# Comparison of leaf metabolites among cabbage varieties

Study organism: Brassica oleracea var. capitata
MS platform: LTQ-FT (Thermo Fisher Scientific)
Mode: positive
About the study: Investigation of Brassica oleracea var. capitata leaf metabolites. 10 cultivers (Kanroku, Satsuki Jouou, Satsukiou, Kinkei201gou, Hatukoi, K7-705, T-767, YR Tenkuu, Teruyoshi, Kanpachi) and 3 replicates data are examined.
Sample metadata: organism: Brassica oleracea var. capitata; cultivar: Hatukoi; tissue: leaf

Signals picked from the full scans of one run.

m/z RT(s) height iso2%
851.548 2633 1.0e4 -
382.029 2634 2.7e4 -
672.468 2634 1.5e4 -
308.000 2636 3.6e4 -
309.997 2636 2.5e4 -
556.173 2636 1.3e4 -
613.505 2636 9.4e3 -
1139.578 2638 1.0e4 -
609.237 2638 9.3e3 -
775.496 2640 9.4e3 -
575.503 2642 1.1e4 -
686.499 2642 8.9e3 -
673.480 2643 1.4e4 -
714.507 2643 1.1e4 -
726.324 2643 1.0e4 -
391.284 2643 9.9e3 -
811.904 2643 9.8e3 -
724.520 2643 8.2e3 -
469.354 2645 3.6e4 -
810.939 2645 1.3e4 -
1119.768 2645 1.2e4 -
754.539 2645 1.1e4 -
702.214 2645 1.0e4 -
541.281 2647 3.2e4 -
382.029 2647 2.4e4 -
699.496 2647 2.2e4 -
376.021 2649 1.6e4 -
659.465 2649 1.2e4 -
629.194 2649 1.1e4 -
612.208 2649 1.1e4 -
711.526 2649 8.9e3 -
253.086 2651 1.4e4 -
377.046 2651 1.4e4 -
955.559 2651 1.2e4 -
1125.610 2651 8.3e3 -
615.489 2652 1.2e4 -
1062.513 2652 9.1e3 -
775.537 2654 4.6e4 -
1139.568 2654 1.2e4 -
613.472 2654 1.1e4 -
382.029 2656 3.1e4 -
718.547 2656 1.7e4 -
609.238 2656 1.1e4 -
708.484 2656 1.0e4 -
614.486 2658 5.0e4 -
381.035 2658 4.1e4 -
669.450 2658 1.2e4 -
685.451 2660 3.0e4 -
776.540 2660 2.4e4 -
938.594 2660 2.2e4 -
954.558 2660 2.2e4 -
730.530 2660 1.4e4 -
811.903 2660 1.3e4 -
1140.570 2660 1.0e4 -
810.455 2660 9.4e3 -
381.029 2660 8.5e3 -
613.459 2661 1.5e4 -
731.463 2661 1.2e4 -
597.487 2663 4.0e4 -
541.615 2663 1.3e4 -
959.571 2663 1.1e4 -
937.590 2665 3.0e4 -
376.021 2665 1.9e4 -
235.185 2665 1.1e4 -
954.645 2665 8.9e3 -
1021.765 2665 8.7e3 -
309.998 2669 2.3e4 -
600.507 2669 8.2e3 -
695.465 2670 3.0e4 -
956.622 2670 2.9e4 -
327.271 2670 1.8e4 -
1123.533 2670 9.5e3 -
686.498 2670 8.0e3 -
463.131 2672 2.9e4 -
540.927 2672 8.7e3 -
716.584 2672 8.3e3 -
381.035 2674 4.2e4 -
1119.768 2674 9.6e3 -
671.464 2676 3.2e4 -
1146.756 2676 1.9e4 -
1102.775 2676 1.1e4 -
712.468 2678 1.3e4 -
464.130 2678 1.0e4 -
714.506 2678 1.0e4 -
782.570 2679 1.9e4 -
827.564 2679 1.1e4 -
376.051 2679 8.5e3 -
1118.793 2679 7.9e3 -
754.538 2681 1.1e4 -
709.496 2683 1.9e4 -
818.914 2683 1.8e4 -
609.269 2683 1.7e4 -
575.503 2683 1.0e4 -
266.232 2685 2.4e4 -
629.194 2685 9.1e3 -
596.475 2687 1.7e4 -
1294.759 2687 1.3e4 -
710.470 2687 1.0e4 -
600.507 2687 9.9e3 -
713.503 2688 2.2e4 -
598.491 2688 2.1e4 -
709.510 2688 1.3e4 -
717.528 2688 1.1e4 -
724.508 2688 8.3e3 -
266.232 2690 2.5e4 -
759.517 2690 1.4e4 -
249.206 2690 1.3e4 -
608.268 2690 9.5e3 -
1140.582 2690 7.8e3 -
612.208 2692 1.0e4 -
1165.154 2692 7.6e3 -
308.000 2694 3.3e4 -
382.029 2694 2.9e4 -
685.496 2694 2.1e4 -
551.853 2694 2.0e4 -
725.471 2694 9.3e3 -
954.565 2694 9.1e3 -
718.574 2695 1.1e4 -
338.342 2695 8.9e3 -
727.490 2695 8.3e3 -
469.354 2697 3.5e4 -
327.271 2697 2.2e4 -
711.512 2697 1.4e4 -
377.046 2697 1.1e4 -
785.589 2697 9.3e3 -
309.997 2699 2.3e4 -
610.296 2699 1.4e4 -
810.437 2699 1.3e4 -
540.622 2699 8.2e3 -
1101.633 2701 1.7e4 -
253.086 2701 1.6e4 -
1125.605 2701 1.3e4 -
1139.573 2702 1.0e4 -
851.548 2704 1.1e4 -
378.048 2704 9.5e3 -
382.029 2706 3.0e4 -
998.769 2706 1.2e4 -
669.449 2706 1.0e4 -
833.499 2708 1.3e4 -
731.463 2708 1.3e4 -
825.547 2708 1.2e4 -
716.538 2708 1.2e4 -
198.185 2708 7.8e3 -
342.732 2708 7.8e3 -
480.157 2710 2.1e4 -
1100.713 2710 1.2e4 -
716.552 2710 8.3e3 -
707.449 2711 1.3e4 -
381.041 2711 7.8e3 -
609.270 2713 1.8e4 -
266.232 2715 2.5e4 -
811.402 2715 1.9e4 -
235.173 2715 1.4e4 -
714.506 2715 1.3e4 -
1119.767 2715 1.2e4 -
236.187 2715 1.2e4 -
712.467 2715 1.0e4 -
610.307 2715 9.5e3 -
716.584 2715 8.7e3 -
687.487 2716 2.1e4 -
726.524 2716 1.1e4 -
381.035 2718 4.4e4 -
712.487 2718 1.6e4 -
561.818 2718 1.1e4 -
686.454 2718 1.1e4 -
758.571 2720 1.6e4 -
696.468 2722 1.8e4 -
700.500 2722 1.3e4 -
685.507 2722 1.2e4 -
826.544 2722 9.8e3 -
1120.656 2722 9.4e3 -
725.474 2722 8.1e3 -
1123.533 2724 1.2e4 -
1102.618 2725 1.1e4 -
759.517 2727 1.8e4 -
1146.755 2727 1.2e4 -
1022.771 2727 9.2e3 -
707.449 2729 1.4e4 -
253.086 2729 1.3e4 -
708.442 2729 8.6e3 -
266.232 2731 2.2e4 -
728.510 2731 1.2e4 -
377.046 2731 9.3e3 -
391.284 2732 1.1e4 -
686.499 2732 1.1e4 -
621.271 2732 1.1e4 -
381.035 2734 4.0e4 -
378.018 2734 1.6e4 -
731.462 2734 1.0e4 -
724.508 2734 9.6e3 -
707.406 2734 8.6e3 -
308.000 2736 2.8e4 -
556.173 2736 1.9e4 -
824.526 2736 1.0e4 -
784.585 2738 2.1e4 -
345.282 2738 1.4e4 -
694.453 2738 1.2e4 -
998.771 2738 1.1e4 -
710.470 2738 9.8e3 -
594.493 2738 9.7e3 -
610.306 2738 8.2e3 -
575.503 2739 9.2e3 -
1020.755 2741 1.3e4 -
1101.769 2741 9.9e3 -
1124.723 2743 2.2e4 -
376.021 2743 2.0e4 -
1124.756 2743 1.4e4 -
708.497 2743 9.3e3 -
377.049 2743 8.6e3 -
612.208 2743 7.8e3 -
810.956 2743 7.6e3 -
308.000 2745 2.9e4 -
480.157 2745 1.5e4 -
657.264 2745 9.1e3 -
613.483 2747 2.2e4 -
1495.848 2747 1.6e4 -
707.449 2747 1.2e4 -
708.485 2747 1.1e4 -
726.324 2747 9.5e3 -
537.149 2748 1.6e4 -
378.018 2748 1.5e4 -
714.506 2748 1.4e4 -
782.570 2748 1.3e4 -
1021.768 2748 1.1e4 -
381.035 2750 4.4e4 -
641.271 2750 1.1e4 -
311.994 2750 1.1e4 -
718.547 2750 1.1e4 -
685.466 2750 9.4e3 -
1102.770 2752 9.2e3 -
609.269 2754 1.9e4 -
551.853 2754 1.8e4 -
249.206 2755 1.2e4 -
747.515 2755 1.1e4 -
1147.758 2755 1.1e4 -
1139.568 2755 1.1e4 -
1132.740 2757 4.7e4 -
345.282 2757 1.6e4 -
253.086 2757 1.3e4 -
1139.698 2757 9.1e3 -
728.487 2757 9.1e3 -
711.528 2757 8.3e3 -
308.000 2759 2.7e4 -
1124.722 2759 2.0e4 -
709.496 2759 1.7e4 -
1417.950 2759 1.1e4 -
1125.615 2759 1.0e4 -
835.520 2759 1.0e4 -
376.051 2759 8.6e3 -
353.724 2759 8.0e3 -
382.029 2761 3.4e4 -
235.186 2761 1.2e4 -
640.287 2761 9.7e3 -
1101.630 2762 1.5e4 -
738.508 2762 9.3e3 -
1142.659 2764 1.3e4 -
757.558 2766 2.8e4 -
810.455 2766 8.9e3 -
327.271 2768 2.3e4 -
266.232 2768 2.3e4 -
376.021 2768 1.5e4 -
377.047 2768 9.5e3 -
724.523 2768 8.0e3 -
1123.717 2770 3.3e4 -
308.000 2770 3.0e4 -
610.296 2770 1.3e4 -
810.939 2770 1.2e4 -
609.238 2770 1.2e4 -
621.272 2770 7.9e3 -
381.035 2771 4.4e4 -
1101.769 2771 1.3e4 -
726.471 2771 1.2e4 -
728.509 2771 1.1e4 -
612.291 2771 8.6e3 -
711.483 2773 2.1e4 -
338.342 2773 1.3e4 -
669.449 2773 1.1e4 -
397.383 2775 1.1e4 -
551.853 2777 2.1e4 -
1165.150 2779 1.1e4 -
707.433 2780 3.6e4 -
309.997 2780 2.3e4 -
742.539 2780 1.2e4 -
1082.499 2780 1.1e4 -
726.476 2780 9.0e3 -
1134.746 2782 1.7e4 -
741.528 2782 1.3e4 -
1120.656 2782 8.7e3 -
1102.616 2786 9.8e3 -
377.049 2786 9.6e3 -
540.593 2786 9.5e3 -
694.451 2786 9.3e3 -
731.462 2787 1.2e4 -
712.468 2787 9.7e3 -
380.040 2789 2.2e4 -
1164.147 2789 9.5e3 -
710.470 2789 8.5e3 -
613.483 2789 8.3e3 -
1133.744 2791 3.4e4 -
379.045 2791 1.3e4 -
710.450 2791 8.7e3 -
609.269 2793 2.1e4 -
353.724 2793 1.2e4 -
1060.514 2793 9.9e3 -
1102.772 2794 1.1e4 -
728.487 2794 1.1e4 -
756.516 2796 9.0e3 -
378.050 2796 7.9e3 -
378.018 2798 1.2e4 -
725.495 2800 5.9e4 -
223.460 2800 9.1e3 -
309.997 2802 2.4e4 -
376.021 2802 1.6e4 -
707.493 2802 1.4e4 -
253.086 2802 1.3e4 -
729.447 2802 1.2e4 -
696.469 2802 9.4e3 -
325.321 2803 1.4e4 -
818.915 2803 1.3e4 -
1220.784 2803 1.2e4 -
551.853 2805 1.4e4 -
1082.498 2805 1.3e4 -
397.383 2805 8.2e3 -
235.174 2807 1.2e4 -
575.503 2807 1.1e4 -
309.997 2809 2.3e4 -
811.401 2809 1.7e4 -
1495.855 2809 1.4e4 -
785.589 2809 1.1e4 -
726.525 2809 8.5e3 -
376.021 2812 1.5e4 -
1119.767 2812 9.1e3 -
745.420 2812 8.0e3 -
595.472 2814 3.3e4 -
709.497 2814 1.7e4 -
711.513 2814 1.2e4 -
1118.795 2814 1.0e4 -
308.000 2816 3.2e4 -
756.555 2817 5.6e4 -
703.510 2817 3.7e4 -
669.448 2817 1.2e4 -
686.499 2817 9.8e3 -
726.326 2817 7.7e3 -
707.481 2819 2.3e4 -
694.453 2819 9.9e3 -
540.593 2819 8.5e3 -
712.466 2821 1.0e4 -
376.021 2823 1.8e4 -
810.940 2823 8.9e3 -
700.500 2823 8.2e3 -
555.175 2824 1.9e4 -
1118.764 2824 1.3e4 -
835.520 2824 9.9e3 -
730.451 2824 9.6e3 -
599.503 2826 2.6e4 -
378.018 2826 1.4e4 -
1139.698 2826 9.9e3 -
723.437 2826 7.7e3 -
382.029 2828 3.6e4 -
327.271 2828 2.6e4 -
1125.613 2828 1.1e4 -
1391.940 2828 1.0e4 -
541.615 2828 9.7e3 -
376.021 2830 1.9e4 -
1115.849 2832 1.2e4 -
266.232 2833 2.3e4 -
740.523 2833 1.8e4 -
712.488 2833 1.7e4 -
345.282 2833 1.6e4 -
708.436 2833 1.4e4 -
724.509 2833 1.3e4 -
1140.863 2833 1.1e4 -
1102.636 2833 1.1e4 -
756.516 2833 9.1e3 -
730.529 2833 8.1e3 -
1164.146 2833 8.0e3 -
380.022 2835 2.3e4 -
711.463 2835 1.9e4 -
223.456 2835 9.1e3 -
728.486 2835 9.0e3 -
742.539 2835 8.8e3 -
685.427 2835 7.8e3 -
609.270 2837 2.3e4 -
1101.616 2837 1.8e4 -
1101.633 2839 1.7e4 -
327.271 2840 2.6e4 -
725.476 2840 1.2e4 -
608.267 2840 1.1e4 -
710.470 2840 8.4e3 -
728.523 2842 5.4e4 -
308.000 2842 3.0e4 -
309.997 2842 2.8e4 -
596.476 2842 1.5e4 -
425.266 2842 1.3e4 -
1165.154 2842 9.0e3 -
812.420 2844 8.6e3 -
311.994 2844 8.5e3 -
724.523 2844 8.4e3 -
827.563 2844 7.7e3 -
711.483 2846 1.9e4 -
